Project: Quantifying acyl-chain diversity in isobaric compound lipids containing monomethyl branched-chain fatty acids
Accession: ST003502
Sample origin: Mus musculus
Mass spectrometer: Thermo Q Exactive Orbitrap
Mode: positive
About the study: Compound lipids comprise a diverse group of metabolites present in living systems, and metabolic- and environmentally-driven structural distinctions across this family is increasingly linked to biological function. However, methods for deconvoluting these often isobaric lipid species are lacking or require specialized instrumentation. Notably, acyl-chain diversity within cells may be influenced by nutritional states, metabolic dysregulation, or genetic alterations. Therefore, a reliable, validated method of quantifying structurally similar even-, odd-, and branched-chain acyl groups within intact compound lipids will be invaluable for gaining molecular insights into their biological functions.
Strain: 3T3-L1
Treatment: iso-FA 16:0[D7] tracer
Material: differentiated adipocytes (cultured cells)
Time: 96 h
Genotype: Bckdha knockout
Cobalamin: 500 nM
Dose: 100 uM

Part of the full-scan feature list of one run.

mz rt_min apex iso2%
1619.409 24.29 3.1e5 -
829.798 24.31 1.9e6 -
516.500 24.31 1.0e6 -
970.785 24.31 4.7e5 -
841.796 24.32 1.6e6 -
855.814 24.32 8.7e5 -
545.456 24.32 5.3e5 -
866.778 24.32 4.3e5 -
760.729 24.32 3.4e5 -
1593.395 24.32 3.3e5 -
804.784 24.32 2.9e5 -
436.341 24.34 3.6e6 6
856.738 24.34 3.0e6 -
789.837 24.34 2.8e6 15
927.813 24.34 1.6e6 -
898.861 24.34 4.8e5 -
861.693 24.34 3.9e5 -
492.404 24.35 3.6e6 -
925.724 24.35 2.2e6 26
450.357 24.35 2.0e6 -
884.843 24.35 1.2e6 -
893.692 24.35 9.4e5 72
990.847 24.35 3.6e5 -
882.827 24.35 3.3e5 -
907.845 24.35 3.1e5 -
893.828 24.35 3.0e5 -
840.785 24.36 2.0e6 -
413.265 24.36 1.8e6 -
815.854 24.36 1.1e6 22
948.797 24.36 6.2e5 -
909.858 24.36 3.4e5 -
921.860 24.36 3.3e5 -
391.310 24.36 3.0e5 -
867.675 24.38 1.0e6 102
832.808 24.38 4.7e5 -
494.410 24.38 3.0e5 -
880.715 24.39 1.7e6 -
978.845 24.39 8.8e5 -
910.859 24.39 8.2e5 32
936.798 24.39 6.7e5 -
896.842 24.39 3.2e5 -
916.832 24.41 1.7e6 28
863.689 24.41 1.3e6 -
209.080 24.41 9.5e5 -
950.818 24.41 9.3e5 42
915.681 24.41 9.2e5 31
764.574 24.41 4.8e5 -
953.831 24.41 3.9e5 -
561.487 24.42 1.2e6 -
964.830 24.42 1.2e6 34
873.691 24.42 1.2e6 -
853.665 24.42 7.0e5 -
938.813 24.42 4.6e5 -
1627.385 24.42 3.4e5 -
535.471 24.44 3.1e6 -
790.691 24.44 1.0e6 -
764.675 24.44 6.0e5 -
1600.366 24.44 4.5e5 -
546.400 24.44 4.3e5 -
435.321 24.44 4.0e5 -
809.892 24.44 3.9e5 -
980.852 24.44 3.2e5 -
565.567 24.44 3.1e5 -
537.559 24.45 1.4e6 -
829.740 24.45 7.5e5 -
1602.457 24.45 6.3e5 -
823.829 24.45 5.1e5 -
1574.348 24.45 4.5e5 69
891.683 24.45 3.8e5 -
864.799 24.46 3.1e6 19
507.440 24.46 2.2e6 -
823.758 24.46 1.4e6 -
875.708 24.48 3.1e6 20
864.871 24.48 2.8e6 -
892.904 24.48 2.7e6 20
850.854 24.48 2.0e6 -
509.456 24.48 1.9e6 -
947.877 24.48 6.4e5 -
933.861 24.48 5.4e5 -
919.844 24.48 4.7e5 -
961.892 24.48 4.2e5 -
973.892 24.48 3.9e5 -
912.664 24.48 3.9e5 -
433.331 24.48 3.8e5 -
422.326 24.48 3.0e5 -
882.753 24.49 3.1e6 -
908.769 24.49 2.5e6 21
873.767 24.49 2.2e6 -
781.784 24.49 1.5e6 -
801.638 24.49 8.6e5 -
931.840 24.49 7.8e5 -
822.824 24.49 7.4e5 -
940.833 24.49 7.4e5 -
914.661 24.49 4.7e5 -
912.800 24.49 4.6e5 -
954.844 24.49 4.5e5 -
959.873 24.49 3.7e5 -
839.781 24.51 3.5e6 -
876.871 24.51 7.4e5 -
419.315 24.51 7.1e5 -
926.815 24.51 6.3e5 -
533.456 24.51 5.5e5 -
1576.438 24.51 5.4e5 56
824.841 24.51 5.0e5 -
1603.458 24.51 4.9e5 -
796.734 24.51 4.9e5 -
481.425 24.51 4.1e5 -
830.743 24.51 3.7e5 -
942.839 24.51 2.9e5 -
1548.334 24.51 2.9e5 -
833.818 24.52 2.1e6 -
862.856 24.52 1.7e6 -
904.902 24.52 1.4e6 -
886.647 24.52 1.2e6 -
946.783 24.52 7.7e5 -
918.919 24.52 7.6e5 -
759.646 24.52 6.0e5 -
565.590 24.52 4.8e5 -
554.515 24.52 4.1e5 -
848.838 24.52 3.8e5 -
945.861 24.52 3.1e5 -
888.646 24.54 1.5e6 -
890.886 24.54 1.2e6 -
864.715 24.54 5.2e5 -
863.707 24.56 5.2e5 -
810.756 24.58 2.4e6 -
867.811 24.58 1.7e6 -
896.851 24.58 1.2e6 -
862.631 24.58 9.3e5 -
860.631 24.58 8.5e5 -
868.811 24.59 2.1e6 -
1638.536 24.59 1.2e6 -
207.195 24.59 6.9e5 -
207.072 24.59 3.5e5 -
272.185 24.59 2.9e5 -
206.944 24.61 1.3e6 -
831.732 24.61 1.2e6 -
1611.513 24.61 8.1e5 -
925.795 24.61 7.5e5 -
784.740 24.61 7.0e5 -
827.910 24.62 1.7e6 -
822.698 24.62 1.2e6 -
861.844 24.62 9.2e5 -
930.834 24.62 7.5e5 -
1616.469 24.63 3.3e6 55
816.786 24.63 1.6e6 -
584.562 24.63 8.6e5 -
200.440 24.63 5.8e5 -
1590.453 24.65 1.1e6 -
555.524 24.65 9.1e5 -
590.426 24.65 5.2e5 -
875.709 24.66 3.3e6 -
845.827 24.66 3.3e6 -
926.813 24.66 1.1e6 -
528.500 24.68 3.6e6 -
901.724 24.68 3.0e6 21
774.744 24.68 2.0e6 -
923.876 24.68 1.9e6 -
937.891 24.68 1.1e6 -
940.831 24.68 1.0e6 -
495.440 24.68 1.0e6 -
502.484 24.68 9.6e5 -
966.847 24.68 9.1e5 -
895.844 24.68 8.2e5 -
885.772 24.68 8.0e5 -
954.844 24.68 5.3e5 -
881.826 24.69 1.9e6 -
1661.458 24.69 1.9e6 -
909.858 24.69 1.3e6 -
554.515 24.69 7.3e5 -
1635.441 24.70 1.5e6 -
909.773 24.70 1.1e6 -
887.783 24.72 2.2e6 -
1681.434 24.72 2.0e6 -
867.682 24.73 3.1e6 -
829.726 24.73 2.3e6 -
211.687 24.73 1.1e6 -
886.783 24.73 1.0e6 -
915.815 24.73 8.6e5 -
211.938 24.73 6.5e5 -
663.452 24.75 7.1e5 -
1654.416 24.76 2.8e6 67
893.829 24.78 1.9e6 -
1623.440 24.79 2.5e6 -
1625.448 24.79 1.4e6 -
828.704 24.79 1.3e6 -
205.434 24.79 1.2e6 -
237.221 24.79 9.9e5 -
219.210 24.79 4.9e5 -
841.667 24.80 3.7e6 23
205.183 24.80 2.2e6 -
311.257 24.80 1.2e6 -
313.273 24.80 8.5e5 -
205.311 24.80 6.1e5 -
803.711 24.82 3.5e6 30
866.808 24.83 3.6e6 -
1597.426 24.83 1.6e6 73
777.696 24.83 8.3e5 -
1602.381 24.86 2.7e6 73
882.812 24.86 9.0e5 -
